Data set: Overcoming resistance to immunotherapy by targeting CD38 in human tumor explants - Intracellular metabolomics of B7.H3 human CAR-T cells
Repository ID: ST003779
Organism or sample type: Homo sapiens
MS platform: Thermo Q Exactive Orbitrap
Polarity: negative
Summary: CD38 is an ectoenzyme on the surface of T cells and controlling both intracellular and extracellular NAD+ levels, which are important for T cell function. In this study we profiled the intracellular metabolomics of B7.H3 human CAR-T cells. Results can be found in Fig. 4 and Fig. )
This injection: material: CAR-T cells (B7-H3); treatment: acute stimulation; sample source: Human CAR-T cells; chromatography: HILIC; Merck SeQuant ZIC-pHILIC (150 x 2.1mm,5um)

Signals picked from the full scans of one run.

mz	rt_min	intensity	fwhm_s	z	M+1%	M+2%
131.082	14.10	1.6e6	18	1	6	-
183.112	14.16	4.9e6	19	-	-	-
94.980	14.28	1.5e7	15	-	-	-
347.025	14.51	1.9e6	15	1	13	3
194.905	14.73	1.2e7	65	-	-	-
272.883	14.73	5.4e6	62	-	-	-
195.905	14.73	1.9e6	63	1	8	-
94.980	14.85	1.6e7	13	-	-	-
94.980	14.97	1.5e7	29	-	-	-
94.980	15.41	1.4e7	20	-	-	-
94.980	15.71	1.4e7	13	-	-	-
94.980	16.01	1.4e7	28	-	-	-
194.905	16.95	3.1e6	18	-	-	-
94.980	17.05	1.3e7	6	-	-	-
94.980	17.13	1.8e7	12	-	-	-
94.980	17.31	1.2e7	5	-	-	-
172.958	17.33	5.5e6	18	-	-	-
154.947	17.35	1.6e6	17	-	-	-
100.985	17.60	1.4e7	6	-	-	-
94.980	17.64	1.4e7	13	-	-	-
80.012	17.78	6.2e6	9	1	4	-
367.881	17.83	4.8e7	14	1	6	-
144.975	17.83	9.6e6	16	1	3	-
272.921	17.83	5.5e6	15	-	-	-
579.810	17.83	5.5e6	14	1	15	-
368.383	17.83	4.3e6	14	2	63	-
230.935	17.83	3.1e6	15	-	-	-
163.963	17.83	2.5e6	16	-	-	-
654.788	17.83	2.3e6	15	-	-	-
789.406	17.83	1.8e6	14	-	-	-
100.985	17.85	5.2e7	18	-	-	-
166.957	17.85	2.4e7	17	-	-	-
206.949	17.85	1.8e7	16	-	-	-
348.387	17.85	5.1e6	13	2	55	-
145.983	17.85	3.3e6	16	-	-	-
484.849	17.85	2.9e6	14	-	-	-
162.967	17.85	1.6e6	18	-	-	-
864.720	17.85	1.5e6	17	-	-	-
268.923	17.87	7.2e7	15	1	3	2
188.939	17.87	5.3e7	16	1	3	1
347.885	17.87	5.0e7	14	1	6	-
312.913	17.87	1.9e7	16	1	4	3
718.762	17.87	1.6e7	13	1	12	-
738.757	17.87	8.3e6	13	1	12	-
314.899	17.87	5.5e6	14	-	-	-
246.942	17.87	3.4e6	15	-	-	-
897.705	17.87	3.1e6	17	1	24	-
719.263	17.87	1.8e6	17	2	102	-
754.085	17.87	1.7e6	17	-	-	-
683.441	17.87	1.7e6	14	-	-	-
838.059	17.87	1.6e6	16	-	-	-
134.973	17.87	1.4e6	17	-	-	-
162.960	17.89	2.1e8	16	-	-	-
228.931	17.89	1.9e8	16	1	2	-
400.867	17.89	1.5e8	15	1	5	2
334.895	17.89	1.3e8	15	1	4	2
294.903	17.89	8.4e7	15	1	4	2
440.859	17.89	6.0e7	14	1	5	3
122.967	17.89	5.5e7	17	1	1	1
612.797	17.89	3.7e7	14	1	8	3
506.831	17.89	3.2e7	14	-	-	-
546.823	17.89	2.1e7	14	1	6	4
140.978	17.89	1.9e7	17	-	-	-
824.726	17.89	1.8e7	14	1	11	5
665.779	17.89	1.4e7	13	1	10	-
632.793	17.89	1.2e7	13	1	8	-
685.776	17.89	1.1e7	13	1	15	-
930.690	17.89	1.1e7	14	-	-	-
559.814	17.89	1.1e7	14	1	13	-
202.952	17.89	8.3e6	15	-	-	-
771.745	17.89	6.7e6	13	1	13	-
791.741	17.89	4.8e6	13	1	22	-
652.789	17.89	4.4e6	13	1	11	-
908.708	17.89	3.6e6	11	1	15	-
844.724	17.89	3.6e6	13	-	-	-
877.709	17.89	3.4e6	17	-	-	-
480.852	17.89	3.0e6	14	-	-	-
802.739	17.89	2.3e6	11	-	-	-
666.280	17.89	2.2e6	13	2	65	-
613.299	17.89	2.1e6	15	-	-	-
686.278	17.89	2.0e6	17	2	83	-
633.295	17.89	1.9e6	15	2	52	-
758.756	17.89	1.8e6	16	-	-	-
860.048	17.89	1.6e6	18	-	-	-
970.684	17.89	1.5e6	14	-	-	-
453.849	17.91	4.5e6	14	-	-	-
401.369	17.91	4.3e6	14	1	9	-
526.827	17.91	3.0e6	11	-	-	-
739.259	17.91	1.6e6	14	-	-	-
277.924	17.91	1.5e6	13	-	-	-
732.092	17.91	1.4e6	18	-	-	-
184.967	17.93	2.1e7	17	-	-	-
94.980	17.93	9.5e6	11	-	-	-
80.012	17.93	7.6e6	8	-	-	-
96.988	17.93	5.1e6	17	-	-	-
950.688	17.93	2.2e6	17	1	22	-
164.964	17.93	2.1e6	16	-	-	-
295.405	17.93	1.4e6	11	-	-	-
507.834	17.95	2.2e6	17	-	-	-
122.967	18.06	4.1e7	10	-	-	-
100.985	18.06	3.9e7	12	-	-	-
188.939	18.06	3.7e7	8	1	2	1
140.978	18.06	1.5e7	10	-	-	-
206.949	18.06	1.2e7	10	1	2	1
144.975	18.06	4.7e6	13	1	5	-
272.921	18.06	2.7e6	9	-	-	-
145.983	18.06	2.2e6	10	-	-	-
94.980	18.14	1.1e7	10	-	-	-
310.877	18.18	5.3e6	12	1	4	6
350.869	18.18	4.3e6	8	1	4	7
416.841	18.18	3.9e6	8	-	-	-
456.833	18.18	2.0e6	8	-	-	-
408.854	18.18	1.5e6	12	1	11	-
204.913	18.26	8.0e6	6	1	2	7
244.905	18.26	8.0e6	12	1	3	1
178.934	18.26	5.5e6	11	1	1	8
260.879	18.28	2.9e6	18	1	2	15
138.941	18.28	2.8e6	6	-	-	-
139.975	18.28	2.7e6	6	-	-	-
182.931	18.28	2.5e6	6	-	-	-
326.851	18.28	2.4e6	6	1	4	13
366.844	18.28	1.7e6	6	1	4	14
432.815	18.28	1.6e6	8	1	9	15
220.887	18.35	4.8e6	11	1	2	15
95.985	18.35	2.3e6	20	-	-	-
116.959	18.37	8.8e6	13	1	1	7
160.949	18.37	3.7e6	14	1	3	8
139.975	18.37	3.2e6	8	-	-	-
162.960	18.66	4.3e6	5	-	-	-
228.931	18.66	3.0e6	29	1	2	2
334.896	18.66	1.7e6	5	-	-	-
400.868	18.66	1.5e6	5	-	-	-
94.980	19.06	1.1e7	5	-	-	-
94.980	19.18	1.0e7	6	-	-	-
94.980	19.24	1.0e7	5	-	-	-
94.980	19.34	1.4e7	9	-	-	-
94.980	19.45	1.5e7	5	-	-	-
